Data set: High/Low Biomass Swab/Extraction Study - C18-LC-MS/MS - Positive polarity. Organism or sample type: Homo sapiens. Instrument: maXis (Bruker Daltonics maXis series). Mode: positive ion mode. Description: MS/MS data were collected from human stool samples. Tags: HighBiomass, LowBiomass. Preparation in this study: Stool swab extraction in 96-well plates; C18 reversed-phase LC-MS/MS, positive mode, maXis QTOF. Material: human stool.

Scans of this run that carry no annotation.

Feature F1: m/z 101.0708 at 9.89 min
85.386 | 26; 101.071 | 100

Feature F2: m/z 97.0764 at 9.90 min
96.923 | 19; 97.056 | 18; 97.077 | 100; 97.113 | 21

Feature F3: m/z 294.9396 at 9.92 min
90.977 | 65; 133.073 | 16; 157.071 | 15; 158.962 | 52; 201.109 | 15; 214.102 | 16;
223.114 | 20; 226.952 | 100; 270.158 | 21; 293.293 | 16

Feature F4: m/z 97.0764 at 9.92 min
93.951 | 1; 97.077 | 100

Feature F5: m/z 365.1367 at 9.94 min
90.977 | 16; 158.963 | 11; 161.025 | 7; 171.155 | 7; 226.950 | 39; 227.946 | 6;
254.148 | 6; 286.203 | 6; 359.715 | 6; 365.137 | 100

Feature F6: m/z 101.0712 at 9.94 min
100.096 | 12; 101.072 | 100; 101.109 | 16

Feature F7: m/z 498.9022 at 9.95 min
90.976 | 19; 158.964 | 49; 182.896 | 9; 226.951 | 100; 226.997 | 8; 227.966 | 10;
239.088 | 9; 269.227 | 11; 272.112 | 10; 362.925 | 34

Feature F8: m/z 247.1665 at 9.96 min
86.063 | 15; 123.921 | 15; 124.088 | 100; 148.087 | 32; 162.066 | 16; 169.098 | 16;
172.092 | 15; 174.099 | 19; 175.097 | 15; 247.167 | 42

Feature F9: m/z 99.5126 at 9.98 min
74.938 | 8; 78.999 | 15; 84.996 | 13; 87.002 | 10; 88.005 | 100; 88.025 | 7;
89.002 | 29; 93.004 | 7; 97.009 | 81; 98.008 | 42

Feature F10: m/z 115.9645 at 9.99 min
74.938 | 13; 90.946 | 11; 92.948 | 12; 92.996 | 13; 97.961 | 13; 98.962 | 16;
105.944 | 11; 108.961 | 11; 114.141 | 14; 115.964 | 100

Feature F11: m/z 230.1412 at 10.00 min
87.045 | 29; 118.899 | 27; 136.965 | 33; 144.990 | 45; 154.986 | 43; 162.994 | 29;
164.966 | 28; 208.937 | 29; 218.067 | 45; 230.137 | 100

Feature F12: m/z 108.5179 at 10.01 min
77.002 | 19; 77.998 | 35; 86.006 | 70; 87.004 | 77; 89.009 | 16; 95.010 | 16;
95.030 | 23; 96.009 | 100; 98.014 | 63; 99.068 | 17

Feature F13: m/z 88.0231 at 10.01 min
74.937 | 32; 77.000 | 24; 77.999 | 53; 79.936 | 10; 83.997 | 25; 84.996 | 30;
86.005 | 100; 86.059 | 6; 88.024 | 58

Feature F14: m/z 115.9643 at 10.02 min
91.952 | 21; 96.972 | 21; 97.019 | 24; 97.972 | 36; 97.991 | 37; 98.966 | 39;
105.029 | 25; 113.028 | 21; 113.961 | 24; 115.964 | 100
